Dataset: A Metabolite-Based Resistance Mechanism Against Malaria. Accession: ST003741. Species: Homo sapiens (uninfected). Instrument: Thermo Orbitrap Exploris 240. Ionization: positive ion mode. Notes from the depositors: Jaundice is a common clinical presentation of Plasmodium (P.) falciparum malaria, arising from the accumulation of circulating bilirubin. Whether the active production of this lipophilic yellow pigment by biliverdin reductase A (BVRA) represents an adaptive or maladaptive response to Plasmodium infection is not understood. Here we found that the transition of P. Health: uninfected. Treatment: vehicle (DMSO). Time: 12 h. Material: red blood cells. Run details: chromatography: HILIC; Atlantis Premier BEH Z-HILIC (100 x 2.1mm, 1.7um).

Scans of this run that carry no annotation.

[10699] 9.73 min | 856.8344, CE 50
Mass;abundance
132.7681;0.22
197.2452;0.22
231.8473;0.20
261.0870;1.00

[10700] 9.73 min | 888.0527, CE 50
Mass;abundance
108.0014;0.82
244.1985;0.91
467.2477;0.86
544.2461;1.00

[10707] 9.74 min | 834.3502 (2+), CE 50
Mass;abundance
162.6990;0.13
239.1058;1.00
474.7147;0.13
589.7639;0.14
1233.4808;0.15

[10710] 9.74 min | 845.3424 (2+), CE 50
Mass;abundance
239.1063;1.00
261.0883;0.70
1139.4321;0.17

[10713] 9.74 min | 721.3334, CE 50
Mass;abundance
195.2402;0.35
245.1141;1.00
418.2338;0.34
429.4890;0.29
588.3350;0.30

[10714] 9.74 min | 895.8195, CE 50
Mass;abundance
130.5672;0.73
159.0406;1.00
412.8304;0.70
893.3774;0.81

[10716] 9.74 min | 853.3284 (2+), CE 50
Mass;abundance
199.9120;0.19
239.1059;1.00
277.0587;0.27
703.8403;0.16
1167.5540;0.19
1272.4924;0.19

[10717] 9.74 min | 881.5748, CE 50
Mass;abundance
94.0531;0.87
95.4389;0.91
102.1640;0.83
253.7048;0.96
305.6747;1.00
671.5744;0.90

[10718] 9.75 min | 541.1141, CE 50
Mass;abundance
128.0953;0.10
272.9705;0.11
303.0163;1.00
541.1170;0.21

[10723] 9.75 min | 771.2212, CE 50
Mass;abundance
234.9670;0.04
264.9789;0.04
293.0118;0.05
295.0254;1.00
336.0528;0.05
533.1235;0.24

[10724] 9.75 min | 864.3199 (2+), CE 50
Mass;abundance
167.5644;0.08
255.2023;0.07
261.0872;1.00
277.0618;0.51
322.4378;0.07
330.4701;0.07
414.1880;0.07
499.1808;0.11

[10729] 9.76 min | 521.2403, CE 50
Mass;abundance
106.3109;0.04
141.4006;0.04
228.4220;0.05
283.0696;1.00
335.4244;0.04

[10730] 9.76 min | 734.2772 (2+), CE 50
Mass;abundance
239.1062;1.00
277.0537;0.64
295.0614;0.15
510.7056;0.18
515.1517;0.71
876.8383;0.16

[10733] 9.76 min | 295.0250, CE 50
Mass;abundance
78.8914;0.09
101.0037;0.10
293.0110;0.10
295.0250;1.00

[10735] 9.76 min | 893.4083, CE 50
Mass;abundance
95.5421;1.00
116.6709;0.97
268.8057;0.86

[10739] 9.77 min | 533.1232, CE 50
Mass;abundance
235.9658;0.02
265.9762;0.04
294.0081;0.03
295.0256;0.08
296.0235;1.00
337.0503;0.07

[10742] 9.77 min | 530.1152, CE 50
Mass;abundance
157.1337;0.62
233.9747;0.12
251.9865;0.21
262.0071;1.00
272.9467;0.11
292.0212;0.49
293.0259;0.36
303.0344;0.16
307.0811;0.10
310.0282;0.19
448.1482;0.14
499.0984;0.10
530.1215;0.13

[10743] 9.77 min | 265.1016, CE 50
Mass;abundance
96.2808;0.06
114.0722;0.13
202.2784;0.06
228.4271;0.10
247.0382;0.05
247.0917;1.00

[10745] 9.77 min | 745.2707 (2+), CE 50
Mass;abundance
173.7876;0.50
176.6224;0.44
223.0281;0.47
261.0880;1.00
277.0611;0.73
340.0029;0.50
377.6096;0.52
838.6516;0.53
1069.0587;0.51

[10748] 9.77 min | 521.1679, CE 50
Mass;abundance
78.0430;0.02
80.0293;0.02
80.0797;0.02
110.1387;0.03
261.0885;0.07
283.0696;1.00
477.0461;0.02

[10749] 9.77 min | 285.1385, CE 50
Mass;abundance
131.1173;0.14
152.0029;0.14
239.1065;0.33
240.1088;1.00
241.1030;0.91
276.1631;0.15

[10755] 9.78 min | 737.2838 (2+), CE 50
Mass;abundance
157.1331;0.03
261.0878;1.00

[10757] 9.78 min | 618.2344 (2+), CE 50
Mass;abundance
139.0663;0.70
152.8818;0.68
261.0910;1.00
443.8223;0.70
650.1607;0.73

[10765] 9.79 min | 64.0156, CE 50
Mass;abundance
43.2519;1.00

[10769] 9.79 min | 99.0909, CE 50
Mass;abundance
41.3311;1.00
50.5116;0.89
51.2135;0.96

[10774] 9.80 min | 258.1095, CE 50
Mass;abundance
78.9752;0.15
86.0966;0.35
104.1069;1.00
124.9998;0.30

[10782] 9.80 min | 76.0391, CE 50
Mass;abundance
74.5345;0.60
76.0393;1.00

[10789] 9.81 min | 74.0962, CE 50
Mass;abundance
46.0650;0.10
74.0963;1.00

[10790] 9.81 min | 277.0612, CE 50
Mass;abundance
61.7518;0.11
277.0623;1.00

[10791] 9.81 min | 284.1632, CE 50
Mass;abundance
93.9262;0.12
131.1183;0.16
239.1059;1.00
240.1091;0.28

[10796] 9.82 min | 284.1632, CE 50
Mass;abundance
74.1759;0.78
165.0804;0.78
194.3463;0.92
241.1010;1.00

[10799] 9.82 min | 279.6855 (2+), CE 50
Mass;abundance
70.0648;0.19
80.6699;0.16
84.0808;0.38
109.5269;0.16
120.0806;0.36
183.1494;0.16
196.8873;0.15
206.1540;0.33
206.6543;0.30
261.9407;0.16
279.6854;1.00
402.2953;0.16

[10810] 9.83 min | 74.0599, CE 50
Mass;abundance
46.0651;1.00
74.0600;0.06

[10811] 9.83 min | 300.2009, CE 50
Mass;abundance
67.4438;0.94
74.8957;0.95
94.1879;0.97
122.4274;0.97
260.6760;1.00

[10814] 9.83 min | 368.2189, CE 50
Mass;abundance
84.8388;0.85
110.2910;0.96
212.4181;1.00
237.8214;0.91

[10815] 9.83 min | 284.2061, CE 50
Mass;abundance
51.2755;0.32
57.8689;0.36
90.7281;0.29
106.6561;0.32
171.7585;0.34
223.8377;0.32
239.1056;1.00
255.9639;0.37

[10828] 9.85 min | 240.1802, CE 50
Mass;abundance
70.0651;0.69
71.0686;0.50
88.0758;0.78
89.0794;0.35
113.1037;0.28
131.1185;0.53
132.1216;1.00
148.0614;0.34
153.0410;0.35

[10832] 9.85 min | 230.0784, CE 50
Mass;abundance
51.3966;0.32
58.0652;1.00
69.8017;0.31
125.2216;0.31

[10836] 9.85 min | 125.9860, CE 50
Mass;abundance
41.6151;0.25
44.3064;0.23
67.5768;0.21
74.6947;0.23
80.0495;0.26
85.4027;0.21
94.1804;0.25
108.0439;1.00

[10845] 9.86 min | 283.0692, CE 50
Mass;abundance
182.8026;0.31
220.0344;0.25
239.1061;1.00
283.0710;0.59

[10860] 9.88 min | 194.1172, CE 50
Mass;abundance
58.0652;0.36
107.0491;0.28
135.0440;1.00
194.1176;0.46

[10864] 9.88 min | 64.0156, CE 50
Mass;abundance
41.3228;0.87
50.6163;1.00
58.5616;0.88

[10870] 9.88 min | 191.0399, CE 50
Mass;abundance
62.2220;0.19
76.2467;0.20
80.3598;0.16
83.2907;0.20
83.6085;0.22
91.4147;0.17
173.8078;0.19
191.0399;1.00

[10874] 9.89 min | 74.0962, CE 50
Mass;abundance
46.0651;0.10
74.0964;1.00

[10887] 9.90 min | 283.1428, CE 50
Mass;abundance
89.0601;0.47
110.8876;0.40
239.1057;1.00

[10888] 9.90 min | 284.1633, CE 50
Mass;abundance
58.0468;0.88
93.9550;0.83
166.0503;1.00
168.1714;0.94

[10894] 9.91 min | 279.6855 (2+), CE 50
Mass;abundance
68.8303;0.11
70.0651;0.14
84.0810;0.34
85.7217;0.13
120.0803;0.27
132.1271;0.13
158.1734;0.16
181.2194;0.12
183.1498;0.26
194.9246;0.11
206.1524;0.50
279.6861;1.00

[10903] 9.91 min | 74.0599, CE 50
Mass;abundance
46.0651;1.00
74.0602;0.05

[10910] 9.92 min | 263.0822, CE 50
Mass;abundance
106.9650;0.69
107.0598;0.89
179.9114;0.71
263.0844;1.00

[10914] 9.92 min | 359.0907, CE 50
Mass;abundance
96.4372;0.08
191.0397;1.00
220.0904;0.08
346.9125;0.07

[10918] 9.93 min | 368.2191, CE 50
Mass;abundance
54.6454;0.77
57.1532;0.73
82.6723;0.71
99.5255;0.67
100.2714;1.00
114.4825;0.90
175.1092;0.81

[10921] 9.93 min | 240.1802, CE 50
Mass;abundance
52.5458;0.90
58.5272;0.99
116.1826;0.97
120.5774;1.00

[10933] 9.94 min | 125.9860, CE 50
Mass;abundance
60.0490;0.28
95.0932;0.24
95.9153;0.26
108.0446;1.00

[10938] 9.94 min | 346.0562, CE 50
Mass;abundance
55.9814;0.74
82.6076;0.54
84.1397;0.58
120.1161;0.51
128.9879;1.00
293.4502;0.55

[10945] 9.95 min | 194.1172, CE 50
Mass;abundance
58.0650;0.39
106.1349;0.07
107.0494;0.24
135.0440;1.00
194.1180;0.58

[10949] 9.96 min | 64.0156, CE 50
Mass;abundance
45.9383;1.00
54.2937;0.99
59.5789;0.94

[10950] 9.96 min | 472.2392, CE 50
Mass;abundance
54.0739;0.78
84.0807;0.93
86.0967;1.00
162.2084;0.74
195.0393;0.91

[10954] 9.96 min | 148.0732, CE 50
Mass;abundance
56.0495;0.03
57.0528;0.03
84.0443;0.41
85.0476;1.00
102.0746;0.03
103.0582;0.04
130.0502;0.03
131.0534;0.59

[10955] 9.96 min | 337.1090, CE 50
Mass;abundance
54.6633;0.52
99.1875;0.64
136.7455;0.53
191.0412;1.00
275.6757;0.57

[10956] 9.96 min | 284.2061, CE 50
Mass;abundance
69.9570;1.00
73.0784;0.93
80.6087;0.83
147.9482;0.94

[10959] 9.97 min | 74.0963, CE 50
Mass;abundance
46.0650;0.11
74.0964;1.00

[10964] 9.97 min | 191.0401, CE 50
Mass;abundance
126.9917;0.09
173.0299;0.24
175.2253;0.08
191.0403;1.00

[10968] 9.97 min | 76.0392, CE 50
Mass;abundance
40.6124;0.80
43.7276;0.66
71.1188;0.79
76.0393;1.00

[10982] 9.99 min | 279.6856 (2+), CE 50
Mass;abundance
63.6275;0.27
120.0809;0.31
124.5073;0.29
138.6482;0.26
181.0495;0.27
183.1488;0.37
206.1517;0.82
206.7675;0.28
216.3060;0.26
279.6860;1.00
472.2853;0.33

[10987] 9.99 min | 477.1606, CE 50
Mass;abundance
52.6653;0.91
114.6893;1.00
127.1547;0.95
234.0493;0.89
265.5770;0.87
331.0919;0.92

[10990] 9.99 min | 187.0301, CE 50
Mass;abundance
103.5619;0.62
118.9671;1.00
119.9760;0.73

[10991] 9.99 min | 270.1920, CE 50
Mass;abundance
70.3345;0.89
94.2459;0.87
216.6264;0.95
258.8123;1.00

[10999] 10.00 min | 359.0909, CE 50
Mass;abundance
77.8652;0.07
105.4566;0.07
116.7004;0.08
191.0403;1.00

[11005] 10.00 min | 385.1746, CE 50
Mass;abundance
58.9446;0.46
58.9981;0.53
131.1185;0.59
239.1061;1.00
249.7769;0.60
316.6614;0.63

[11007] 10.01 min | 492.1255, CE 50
Mass;abundance
79.0918;0.79
128.9874;1.00
155.9974;0.76
266.7002;0.65
295.6841;0.64
335.3936;0.64

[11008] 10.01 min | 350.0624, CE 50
Mass;abundance
99.9717;0.33
116.9986;1.00
117.9812;0.32
160.0041;0.52

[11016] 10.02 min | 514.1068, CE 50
Mass;abundance
196.9763;0.41
281.0065;0.57
324.0484;1.00
369.0483;0.64

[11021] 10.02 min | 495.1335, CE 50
Mass;abundance
101.2810;0.92
113.0138;0.98
137.9215;0.95
145.8562;1.00
211.3720;0.97

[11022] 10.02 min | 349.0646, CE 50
Mass;abundance
56.6025;0.16
56.8151;0.15
61.6863;0.16
71.1817;0.13
91.1665;0.16
116.0004;0.27
116.9852;0.15
143.5021;0.14
159.0057;1.00
204.6722;0.20

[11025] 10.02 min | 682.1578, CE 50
Mass;abundance
119.9013;0.71
191.0410;1.00
301.9569;0.73
355.9908;0.81
392.0442;0.70

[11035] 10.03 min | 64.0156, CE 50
Mass;abundance
40.9974;1.00
50.3199;0.95
62.2580;0.93

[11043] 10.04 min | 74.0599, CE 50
Mass;abundance
46.0651;1.00
74.0601;0.05

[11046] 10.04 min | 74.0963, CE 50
Mass;abundance
46.0651;0.12
74.0964;1.00

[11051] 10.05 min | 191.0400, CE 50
Mass;abundance
60.0806;0.14
105.9629;0.13
136.1168;0.11
173.0307;0.13
174.0599;0.11
179.0507;0.12
191.0401;1.00

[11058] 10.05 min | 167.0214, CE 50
Mass;abundance
83.1170;0.16
84.9596;1.00
125.9860;0.27

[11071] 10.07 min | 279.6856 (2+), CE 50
Mass;abundance
104.4675;0.31
120.0808;0.52
160.9783;0.27
171.8237;0.25
183.1500;0.33
190.2389;0.25
206.1521;0.58
232.8045;0.26
279.6853;1.00

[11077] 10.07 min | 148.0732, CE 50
Mass;abundance
84.0442;0.40
85.0476;1.00
86.9939;0.04
102.0740;0.06
130.0503;0.05
131.0534;0.51

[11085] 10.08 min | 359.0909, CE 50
Mass;abundance
71.7832;0.14
74.6020;0.17
77.3972;0.13
128.4742;0.16
191.0396;1.00
246.6241;0.16
250.8373;0.16

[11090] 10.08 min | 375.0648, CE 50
Mass;abundance
194.8629;0.56
207.0131;1.00
207.8388;0.55
218.1364;0.51

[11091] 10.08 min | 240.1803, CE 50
Mass;abundance
67.6974;1.00
97.5590;0.94
106.9530;0.94

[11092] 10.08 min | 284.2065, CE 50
Mass;abundance
54.4857;0.80
112.9208;1.00
119.4670;0.92
140.1727;0.90
159.1839;0.87

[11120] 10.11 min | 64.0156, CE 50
Mass;abundance
44.3892;1.00
46.9416;0.92
50.9205;1.00
60.3243;0.87

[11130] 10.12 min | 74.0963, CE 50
Mass;abundance
46.0651;0.11
74.0964;1.00

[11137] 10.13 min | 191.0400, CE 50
Mass;abundance
60.0809;0.65
77.6231;0.56
141.4906;0.63
185.6669;0.57
191.0397;1.00

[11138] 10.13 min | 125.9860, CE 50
Mass;abundance
44.9457;0.18
108.0442;1.00

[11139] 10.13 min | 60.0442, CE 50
Mass;abundance
40.0395;0.01
42.0338;0.02
43.0178;0.35
60.0443;1.00
